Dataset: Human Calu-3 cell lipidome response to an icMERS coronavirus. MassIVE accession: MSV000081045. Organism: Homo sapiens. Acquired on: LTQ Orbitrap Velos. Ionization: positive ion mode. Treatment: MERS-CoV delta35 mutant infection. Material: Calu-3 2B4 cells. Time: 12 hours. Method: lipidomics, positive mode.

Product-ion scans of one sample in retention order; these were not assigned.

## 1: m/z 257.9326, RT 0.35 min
95.035; 0.09
117.097; 0.08
126.067; 0.30
134.937; 0.19
139.108; 0.15
191.950; 0.09
198.106; 0.26
199.123; 0.20
200.175; 0.32
213.857; 0.13
214.886; 0.12
215.848; 0.08
216.856; 1.00
217.837; 0.15
219.236; 0.14
222.280; 0.52
222.974; 0.21
230.206; 0.27
239.092; 0.37
240.154; 0.29
241.150; 0.55
245.310; 0.12

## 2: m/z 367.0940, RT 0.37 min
185.090; 0.04
233.091; 0.03
241.229; 0.03
249.275; 0.03
275.332; 0.04
293.216; 0.05
295.037; 0.04
307.200; 0.05
308.982; 1.00
309.685; 0.03
311.319; 0.06
321.198; 0.06
323.015; 0.03
325.287; 0.05
330.284; 0.04
331.309; 0.05
340.202; 0.36
349.241; 0.32
350.166; 0.07

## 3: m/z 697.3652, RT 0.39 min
305.202; 0.48
340.088; 0.22
364.978; 0.20
411.820; 0.47
549.914; 0.21
551.140; 0.29
556.972; 0.27
563.203; 0.30
582.876; 0.44
611.734; 0.36
612.662; 0.32
621.922; 0.28
633.306; 0.30
636.528; 0.55
639.262; 0.23
653.638; 0.44
654.723; 0.25
661.171; 0.25
679.032; 0.60
679.840; 1.00
680.495; 0.52
688.536; 0.64

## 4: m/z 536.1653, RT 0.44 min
91.941; 0.07
147.066; 0.13
149.045; 0.38
221.084; 0.14
223.066; 0.12
281.052; 1.00
299.062; 0.71
326.962; 0.12
341.019; 0.13
344.978; 0.18
368.259; 0.06
415.036; 0.51

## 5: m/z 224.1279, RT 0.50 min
126.074; 0.21
127.011; 0.10
146.016; 0.22
165.068; 0.55
180.039; 0.17
181.197; 0.22
182.080; 0.43
183.063; 0.05
183.863; 0.09
198.914; 0.23
206.190; 0.57
207.169; 1.00
208.056; 0.21

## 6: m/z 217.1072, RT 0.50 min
110.963; 0.16
115.105; 0.05
121.061; 0.03
125.130; 0.09
129.030; 0.17
133.005; 0.04
155.084; 0.66
157.200; 0.33
158.042; 0.18
161.179; 0.04
173.088; 1.00
175.164; 0.10
175.962; 0.24
199.066; 0.96
200.023; 0.18

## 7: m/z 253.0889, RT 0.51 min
58.949; 0.17
71.062; 0.05
95.121; 0.04
106.995; 0.06
109.079; 0.04
135.137; 0.06
151.073; 0.08
156.912; 0.08
163.191; 0.05
164.006; 0.04
165.132; 0.06
169.095; 0.12
175.050; 0.14
177.089; 0.10
193.042; 0.20
194.991; 0.22
199.079; 0.05
207.237; 0.18
210.073; 0.08
211.081; 0.29
235.177; 1.00
236.008; 0.06

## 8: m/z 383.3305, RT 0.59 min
122.997; 0.08
147.072; 0.11
165.028; 0.09
175.125; 0.10
219.187; 0.11
247.306; 0.21
271.214; 0.11
285.125; 0.07
286.136; 0.10
298.681; 0.14
313.059; 0.17
323.965; 0.09
325.002; 0.22
325.907; 0.19
327.104; 0.38
337.334; 0.10
339.115; 0.33
341.013; 0.18
345.962; 0.19
347.391; 0.12
365.100; 1.00
366.159; 0.20

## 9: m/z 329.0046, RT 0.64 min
98.962; 0.05
136.976; 0.04
174.968; 0.08
176.880; 0.04
188.952; 0.04
197.200; 0.05
209.041; 0.08
243.247; 0.03
243.895; 0.04
250.944; 0.27
253.028; 1.00
254.262; 0.03
255.257; 0.04
269.149; 0.04
271.071; 0.04
285.029; 0.07
311.263; 0.10
312.097; 0.03

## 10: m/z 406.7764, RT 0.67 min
128.965; 0.13
239.203; 0.10
247.272; 0.11
285.173; 0.13
304.308; 0.23
305.142; 0.11
310.983; 0.09
318.290; 0.25
319.356; 0.19
320.955; 0.20
321.971; 0.32
346.906; 0.73
360.342; 0.13
363.115; 0.38
364.867; 0.69
371.370; 0.19
377.150; 0.10
379.979; 0.27
381.293; 0.23
388.078; 0.33
389.206; 1.00
394.691; 0.17

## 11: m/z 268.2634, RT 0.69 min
81.017; 0.06
86.062; 0.10
95.097; 0.09
100.036; 0.05
107.073; 0.10
110.965; 0.10
142.068; 0.06
151.105; 0.06
162.101; 0.07
173.110; 0.20
194.017; 0.10
198.131; 0.05
209.261; 0.18
210.153; 0.08
211.040; 0.08
212.164; 0.07
223.269; 0.08
224.888; 0.05
233.091; 0.82
240.196; 0.06
250.202; 0.52
251.249; 1.00

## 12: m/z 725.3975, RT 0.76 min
277.260; 0.34
351.166; 0.88
362.289; 0.29
454.460; 0.34
484.389; 0.52
526.633; 0.37
622.066; 0.33
649.202; 0.36
653.295; 0.39
662.879; 0.29
665.017; 0.42
666.156; 0.63
668.648; 0.32
680.819; 1.00
681.794; 0.89
688.451; 0.26
690.539; 0.41
694.199; 0.38
698.968; 0.31
706.734; 0.55
707.929; 0.70
708.727; 0.50

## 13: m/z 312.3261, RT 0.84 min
130.104; 0.10
137.840; 0.13
181.073; 0.13
182.173; 0.12
193.059; 0.20
233.136; 0.16
252.176; 0.17
255.313; 0.17
257.260; 0.22
264.211; 0.09
268.325; 0.17
268.935; 0.15
270.187; 0.28
271.246; 0.30
272.154; 0.37
276.316; 0.22
277.333; 0.26
282.312; 0.16
284.310; 0.21
292.086; 0.17
294.241; 1.00
295.139; 0.55

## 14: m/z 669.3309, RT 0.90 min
295.299; 0.54
429.157; 0.21
451.159; 0.18
493.576; 0.21
510.999; 0.22
528.777; 0.24
562.324; 0.16
569.071; 0.25
584.929; 0.17
586.715; 0.27
607.943; 0.20
609.094; 0.46
609.713; 0.16
612.369; 0.68
624.539; 0.16
625.862; 0.20
627.414; 0.16
632.984; 0.24
642.863; 0.19
651.125; 0.79
652.211; 1.00
655.440; 0.42

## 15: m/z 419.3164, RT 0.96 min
149.082; 0.26
238.956; 0.12
261.236; 0.15
275.091; 0.95
289.236; 0.22
293.270; 0.42
328.902; 0.11
335.014; 0.12
354.004; 0.15
356.163; 0.19
358.831; 0.64
359.959; 0.18
366.913; 0.13
374.272; 0.21
374.944; 0.27
378.013; 0.13
378.930; 0.20
392.937; 0.14
394.046; 0.18
396.797; 0.15
401.164; 1.00
401.994; 0.40

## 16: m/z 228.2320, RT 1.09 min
71.036; 0.06
84.113; 0.06
101.999; 0.15
116.094; 0.15
128.051; 0.07
144.055; 0.09
152.861; 0.05
155.073; 0.06
158.173; 0.10
164.171; 0.09
169.095; 0.10
170.215; 0.07
172.042; 0.07
175.142; 0.48
183.156; 0.14
186.239; 0.06
187.100; 0.12
192.162; 0.38
193.108; 0.13
200.125; 0.05
202.939; 0.10
210.156; 1.00

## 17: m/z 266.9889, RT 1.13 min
109.082; 0.08
111.103; 0.07
121.051; 0.05
123.036; 0.09
125.092; 0.06
128.907; 0.09
137.053; 0.07
141.110; 0.07
147.100; 0.05
154.967; 0.07
166.081; 0.08
169.098; 0.16
171.080; 0.08
181.194; 0.05
206.160; 0.08
207.205; 0.21
211.197; 0.11
221.252; 0.06
222.995; 0.10
225.073; 0.11
226.189; 0.06
249.298; 1.00

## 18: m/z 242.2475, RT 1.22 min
71.002; 0.10
141.140; 0.09
149.108; 0.29
152.043; 0.19
157.090; 0.10
158.116; 0.18
164.090; 0.09
182.002; 0.23
183.155; 0.43
184.074; 0.10
185.050; 0.18
198.051; 0.65
200.110; 0.27
200.964; 0.14
201.950; 0.20
211.872; 0.09
214.167; 0.12
219.184; 0.22
224.264; 1.00
225.150; 0.80
226.254; 0.18
232.131; 0.16

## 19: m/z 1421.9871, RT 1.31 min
1261.868; 1.00
1287.648; 0.21
1362.332; 0.76

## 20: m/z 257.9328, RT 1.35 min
88.108; 0.05
89.101; 0.07
109.107; 0.07
123.149; 0.06
132.116; 0.03
165.128; 0.08
168.897; 0.08
176.865; 0.05
183.056; 0.14
184.149; 0.19
195.082; 0.04
197.901; 0.53
198.981; 0.16
200.944; 0.08
213.046; 0.13
216.926; 1.00
220.155; 0.07
223.265; 0.10
234.952; 0.16
240.221; 0.38
241.106; 0.58

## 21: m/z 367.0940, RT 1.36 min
151.169; 0.06
171.077; 0.04
172.201; 0.03
179.041; 0.05
215.270; 0.04
229.140; 0.03
231.046; 0.03
265.334; 0.05
275.210; 0.04
281.174; 0.03
283.336; 0.05
305.289; 0.04
307.209; 0.11
308.983; 1.00
322.781; 0.06
332.106; 0.04
339.371; 0.06
340.161; 0.23
340.957; 0.04
343.868; 0.03
348.724; 0.13
350.403; 0.04

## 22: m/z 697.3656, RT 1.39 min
323.280; 0.23
340.048; 0.22
405.332; 0.16
465.275; 0.13
467.240; 0.13
470.377; 0.13
512.578; 0.10
548.414; 0.09
582.972; 0.13
590.840; 0.10
594.263; 0.10
606.995; 0.13
612.727; 0.14
616.054; 0.24
617.463; 0.13
637.154; 0.09
644.262; 0.15
652.985; 0.23
672.118; 0.14
676.090; 0.11
679.304; 0.42
680.316; 1.00

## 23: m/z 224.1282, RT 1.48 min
80.868; 0.07
124.004; 0.07
135.071; 0.10
165.066; 0.23
166.061; 0.11
179.113; 0.23
182.837; 0.36
196.251; 0.11
197.964; 0.09
201.124; 0.36
206.169; 1.00
207.181; 0.16

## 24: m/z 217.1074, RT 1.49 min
111.014; 0.10
129.002; 0.08
133.071; 0.06
143.102; 0.14
146.992; 0.03
154.970; 0.55
157.091; 0.30
157.952; 0.23
161.037; 0.05
173.022; 0.61
175.206; 0.12
175.963; 1.00
189.212; 0.05
199.114; 0.97

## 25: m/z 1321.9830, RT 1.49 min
950.107; 0.54
991.902; 0.37
1040.128; 0.26
1227.546; 0.38
1260.676; 1.00
1277.947; 0.46

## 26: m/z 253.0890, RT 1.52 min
111.077; 0.03
127.135; 0.08
138.183; 0.06
139.124; 0.08
141.159; 0.03
147.083; 0.04
155.096; 0.04
161.132; 0.06
164.090; 0.03
175.049; 0.09
177.078; 0.08
183.224; 0.06
193.244; 0.10
195.140; 0.29
197.190; 0.06
209.178; 0.08
211.151; 0.27
222.281; 0.04
235.124; 1.00
236.292; 0.23

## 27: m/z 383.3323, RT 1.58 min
143.094; 0.33
149.035; 0.25
163.144; 0.83
173.152; 0.21
181.090; 0.36
201.100; 0.38
206.988; 0.20
223.140; 0.46
225.176; 0.25
233.160; 0.66
239.126; 0.21
297.962; 0.21
300.970; 0.41
304.265; 0.21
305.172; 0.25
309.279; 0.31
322.906; 0.49
325.050; 0.70
338.956; 0.46
339.969; 0.65
357.906; 0.27
365.093; 1.00

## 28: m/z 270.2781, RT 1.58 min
128.896; 0.03
163.090; 0.04
168.044; 0.06
192.157; 0.06
207.024; 0.15
213.161; 0.03
226.988; 0.11
229.062; 0.07
234.260; 0.05
235.180; 0.13
252.154; 1.00
253.222; 0.68

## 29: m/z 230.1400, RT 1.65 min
115.016; 0.04
128.864; 0.31
149.097; 0.12
167.097; 0.05
170.173; 0.53
186.171; 0.04
187.172; 0.10
188.046; 0.57
211.978; 0.46
213.089; 1.00
214.766; 0.13

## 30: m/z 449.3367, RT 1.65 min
150.013; 0.20
179.127; 0.17
291.052; 0.33
302.927; 0.19
309.089; 0.17
361.388; 0.17
364.251; 0.33
365.006; 0.32
366.967; 0.22
377.215; 0.16
388.939; 0.43
389.985; 0.20
390.864; 0.36
393.233; 0.20
404.869; 0.34
405.942; 0.36
408.888; 0.45
414.481; 0.16
419.238; 0.21
431.229; 1.00
433.100; 0.37
438.385; 0.46

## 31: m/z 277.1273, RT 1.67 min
130.984; 0.12
148.857; 0.29
159.046; 0.35
165.065; 0.21
193.173; 0.20
203.064; 0.96
204.977; 0.13
216.881; 0.25
218.029; 0.22
219.094; 0.74
221.161; 0.16
231.148; 0.27
233.002; 0.13
233.836; 0.54
235.732; 0.37
236.899; 0.63
241.230; 0.12
247.058; 0.13
249.107; 0.36
254.843; 0.15
259.158; 1.00
260.135; 0.76

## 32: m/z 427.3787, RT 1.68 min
111.080; 0.07
128.908; 0.17
185.148; 0.14
269.100; 1.00
287.229; 0.21
315.211; 0.16
342.363; 0.04
344.870; 0.07
367.431; 0.07
383.027; 0.05
409.197; 0.10
409.952; 0.06

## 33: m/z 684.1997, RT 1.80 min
266.905; 0.05
341.041; 0.27
355.071; 0.50
429.126; 1.00
430.308; 0.09
445.174; 0.10
596.711; 0.11
598.839; 0.11
599.785; 0.14
603.763; 0.15
623.245; 0.05
624.657; 0.15
640.076; 0.06
641.836; 0.05
647.789; 0.06
651.938; 0.09
658.659; 0.24
662.086; 0.14
664.594; 0.06
666.070; 0.23
666.676; 0.10
667.507; 0.05

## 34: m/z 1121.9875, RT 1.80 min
882.826; 0.19
949.672; 0.09
1005.095; 0.15
1086.299; 0.21
1100.707; 0.41
1101.328; 1.00
1103.485; 0.34
1104.875; 0.16

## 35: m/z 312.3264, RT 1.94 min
83.069; 0.07
95.071; 0.06
123.025; 0.09
165.199; 0.15
172.223; 0.09
181.080; 0.07
183.079; 0.07
189.037; 0.10
235.121; 0.08
236.246; 0.06
240.952; 0.06
242.222; 0.11
249.233; 0.09
251.256; 0.10
259.308; 0.08
269.327; 0.22
269.949; 0.10
271.196; 0.22
276.290; 0.31
284.064; 0.08
294.286; 1.00
295.249; 0.28

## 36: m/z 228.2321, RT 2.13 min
60.000; 0.07
88.004; 0.35
110.050; 0.44
113.079; 0.11
127.011; 0.20
139.911; 0.07
142.863; 0.18
146.851; 0.11
154.072; 0.10
156.145; 0.18
165.016; 0.62
169.981; 0.38
175.096; 0.55
184.001; 0.23
186.998; 0.16
192.169; 0.48
193.118; 1.00
211.189; 0.46
213.151; 0.51

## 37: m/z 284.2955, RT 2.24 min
115.006; 0.04
129.003; 0.04
135.001; 0.04
149.191; 0.04
152.045; 0.05
164.112; 0.07
166.184; 0.04
182.109; 0.04
186.207; 0.04
195.988; 0.04
199.187; 0.07
200.180; 0.05
222.895; 0.10
225.077; 0.06
226.064; 0.04
243.166; 0.08
248.156; 0.08
249.203; 0.36
256.959; 0.04
266.250; 0.31
267.224; 1.00
268.176; 0.04

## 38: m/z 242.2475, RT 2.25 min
118.113; 0.06
121.116; 0.07
134.956; 0.09
141.127; 0.06
153.008; 0.11
156.999; 0.11
170.159; 0.07
180.037; 0.05
182.131; 0.12
183.140; 0.06
184.140; 0.18
187.133; 0.07
196.933; 0.06
197.862; 0.53
200.008; 0.07
200.900; 0.06
206.103; 0.13
207.157; 0.11
215.768; 0.15
224.013; 0.58
225.017; 1.00
227.813; 0.11

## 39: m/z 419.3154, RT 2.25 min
85.067; 0.14
275.196; 0.80
279.174; 0.15
293.243; 0.85
301.215; 0.16
303.112; 0.21
316.762; 0.15
336.980; 0.26
338.786; 0.16
345.285; 0.13
356.857; 0.23
358.894; 0.72
359.913; 0.14
361.074; 0.33
375.104; 0.16
376.057; 0.23
378.921; 0.29
387.300; 0.13
391.204; 0.25
392.983; 0.13
401.141; 0.84
402.130; 1.00

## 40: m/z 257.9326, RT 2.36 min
85.122; 0.04
123.111; 0.14
130.106; 0.06
145.974; 0.04
183.086; 0.12
186.137; 0.09
197.180; 0.05
199.234; 0.12
201.071; 0.14
201.774; 0.10
212.018; 0.05
215.197; 0.11
216.088; 0.26
216.974; 0.49
217.794; 0.10
222.058; 0.05
223.261; 0.05
231.124; 0.12
234.960; 0.13
239.136; 0.34
240.138; 0.42
241.111; 1.00

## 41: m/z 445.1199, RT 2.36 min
328.800; 0.03
341.035; 0.04
384.957; 0.07
387.047; 0.04
400.954; 0.03
419.009; 0.05
426.841; 0.14
427.986; 0.08
429.172; 1.00
436.889; 0.07

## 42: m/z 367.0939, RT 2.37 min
151.045; 0.03
189.003; 0.04
228.087; 0.05
241.158; 0.03
253.244; 0.06
307.083; 0.04
309.007; 1.00
311.105; 0.06
322.877; 0.11
325.709; 0.07
340.128; 0.32
341.023; 0.03
349.237; 0.33
350.120; 0.08

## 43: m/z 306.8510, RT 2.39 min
132.996; 0.11
149.112; 0.12
155.133; 0.15
185.077; 0.14
194.116; 0.07
220.826; 0.10
229.163; 0.10
232.263; 0.08
233.275; 0.09
237.206; 0.10
246.174; 0.16
246.992; 0.23
248.239; 0.18
248.931; 0.48
265.150; 0.13
265.967; 0.17
272.140; 0.17
279.314; 0.11
280.879; 0.10
288.142; 0.15
289.198; 1.00
290.231; 0.14

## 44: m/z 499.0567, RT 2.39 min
251.762; 0.23
299.221; 0.13
328.954; 0.18
361.005; 0.12
362.986; 0.23
365.922; 0.56
401.113; 0.18
406.426; 0.13
414.810; 0.20
417.099; 0.34
419.177; 0.12
428.815; 0.18
436.059; 0.14
438.730; 1.00
440.908; 0.31
454.818; 0.26
455.879; 0.29
456.798; 0.28
472.837; 0.48
477.490; 0.14
480.902; 0.95
481.829; 0.55

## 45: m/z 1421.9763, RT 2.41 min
1137.321; 1.00
1279.305; 0.32
1337.277; 0.60
1404.386; 0.32

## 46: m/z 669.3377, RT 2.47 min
181.157; 0.11
195.189; 0.13
295.291; 0.33
340.132; 0.16
441.981; 0.10
466.037; 0.17
467.063; 0.08
531.188; 0.16
534.674; 0.09
579.454; 0.11
582.326; 0.10
584.745; 0.16
607.019; 0.09
609.893; 0.31
625.155; 0.30
627.557; 0.31
632.644; 0.10
640.524; 0.27
642.977; 0.21
651.139; 0.54
652.093; 1.00
660.448; 0.16

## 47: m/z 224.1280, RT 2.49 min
60.059; 0.07
102.075; 0.14
121.018; 0.08
133.150; 0.14
140.075; 0.14
147.023; 0.10
148.145; 0.09
163.965; 0.09
164.894; 0.22
167.045; 0.08
178.110; 0.07
180.983; 0.10
182.066; 0.27
182.936; 0.14
184.868; 0.11
189.115; 0.11
198.869; 0.12
206.167; 1.00
207.159; 0.18
207.947; 0.05

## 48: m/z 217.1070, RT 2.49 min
135.049; 0.07
154.047; 0.06
154.946; 0.79
157.125; 0.09
157.905; 0.10
173.081; 0.62
174.222; 0.05
175.013; 0.11
175.966; 1.00
189.159; 0.04
193.991; 0.06
198.993; 0.68

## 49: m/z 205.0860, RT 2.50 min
133.125; 0.08
135.152; 0.03
149.024; 0.16
163.134; 0.19
164.052; 1.00
164.984; 0.08
176.108; 0.05
181.927; 0.05
187.236; 0.17

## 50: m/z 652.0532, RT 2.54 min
328.134; 0.05
369.126; 0.17
448.995; 1.00
535.183; 0.06
543.364; 0.03
589.186; 0.04
590.333; 0.05
591.771; 0.03
598.796; 0.04
608.405; 0.03
634.171; 0.13
635.426; 0.20
640.776; 0.03

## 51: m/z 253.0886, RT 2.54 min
59.059; 0.11
111.009; 0.05
121.067; 0.08
135.014; 0.14
153.068; 0.06
175.055; 0.16
177.059; 0.10
179.207; 0.06
189.017; 0.09
191.137; 0.06
193.049; 0.24
195.086; 0.42
196.017; 0.06
197.192; 0.13
207.216; 0.10
209.763; 0.05
210.751; 0.06
213.050; 0.05
217.240; 0.25
225.217; 0.16
235.133; 1.00
236.142; 0.14

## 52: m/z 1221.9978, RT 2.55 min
1022.128; 0.31
1163.153; 1.00

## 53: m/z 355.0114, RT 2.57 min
103.082; 0.39
113.015; 0.37
194.896; 0.33
245.151; 0.46
251.022; 0.45
253.121; 0.76
255.104; 0.59
256.957; 0.35
263.227; 0.40
267.099; 0.46
270.933; 0.44
283.343; 0.44
284.015; 0.29
293.188; 0.67
295.045; 0.54
296.209; 0.33
309.106; 0.76
311.083; 1.00
313.095; 0.41
328.281; 0.47
337.272; 0.78
338.306; 0.50

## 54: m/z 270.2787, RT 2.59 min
128.040; 0.04
138.052; 0.03
157.016; 0.03
168.078; 0.10
176.080; 0.05
184.832; 0.05
198.144; 0.10
222.152; 0.09
225.080; 0.08
228.143; 0.15
229.136; 0.14
234.280; 0.21
235.278; 0.16
243.176; 0.10
252.167; 0.87
253.204; 1.00

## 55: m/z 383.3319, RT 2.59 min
95.020; 0.08
164.968; 0.08
177.111; 0.08
184.141; 0.05
200.154; 0.07
213.067; 0.07
239.155; 0.06
247.171; 0.15
253.184; 0.10
257.241; 0.04
260.906; 0.04
278.719; 0.08
284.853; 1.00
286.220; 0.13
323.000; 0.30
327.123; 0.30
339.891; 0.08
342.245; 0.08
356.779; 0.05
357.796; 0.05
364.915; 0.74
366.087; 0.24

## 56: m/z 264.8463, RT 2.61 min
97.100; 0.04
121.072; 0.04
123.065; 0.04
127.125; 0.04
129.036; 0.04
135.134; 0.03
137.171; 0.05
148.995; 0.06
151.065; 0.09
163.173; 0.04
165.068; 0.04
167.013; 0.06
177.141; 0.05
183.121; 0.04
205.170; 0.05
206.201; 0.74
207.115; 0.13
247.248; 1.00

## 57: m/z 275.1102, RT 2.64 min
73.082; 0.07
105.003; 0.07
123.011; 0.13
149.076; 0.12
154.031; 0.16
161.174; 0.07
175.104; 0.05
177.171; 0.05
186.159; 0.12
187.131; 0.17
191.237; 0.07
195.107; 0.06
196.133; 0.10
198.066; 0.16
215.121; 0.11
230.989; 0.13
233.999; 0.06
239.100; 0.05
251.855; 0.10
257.138; 1.00
258.222; 0.09
266.298; 0.09

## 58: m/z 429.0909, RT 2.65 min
185.133; 0.04
227.138; 0.05
269.275; 0.04
270.315; 0.07
279.201; 0.04
287.131; 0.05
302.112; 0.03
309.213; 0.07
318.981; 0.22
331.222; 0.07
331.941; 0.04
341.155; 0.72
359.086; 0.13
371.318; 0.06
383.367; 0.05
385.102; 0.11
388.424; 0.03
393.161; 0.04
397.384; 0.04
410.185; 0.06
412.691; 0.23
420.884; 1.00

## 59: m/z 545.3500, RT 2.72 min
177.168; 0.05
283.131; 0.05
369.298; 0.05
439.397; 0.08
440.368; 0.06
441.283; 0.11
447.000; 0.12
451.072; 0.05
464.492; 0.05
482.225; 0.09
483.988; 0.08
486.560; 0.07
487.339; 0.11
501.357; 0.06
509.369; 0.06
510.403; 0.12
522.663; 0.07
527.440; 1.00
528.442; 0.29
534.184; 0.10
536.105; 0.10
536.943; 0.32

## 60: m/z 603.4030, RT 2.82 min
545.393; 1.00
546.087; 0.03
567.360; 0.04
568.384; 0.05
585.417; 0.39
586.370; 0.16
592.268; 0.05
594.594; 0.05

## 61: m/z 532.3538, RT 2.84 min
319.110; 0.04
375.173; 1.00
431.235; 0.91
487.298; 0.31
532.356; 0.06

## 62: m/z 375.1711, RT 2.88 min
263.047; 0.45
319.110; 1.00
375.173; 0.59

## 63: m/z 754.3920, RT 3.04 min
268.034; 0.93
487.438; 0.03
655.402; 0.03
687.581; 0.05
698.033; 0.05
709.566; 0.03
719.413; 0.19
722.511; 0.03
736.497; 0.19
737.414; 1.00
743.214; 0.09
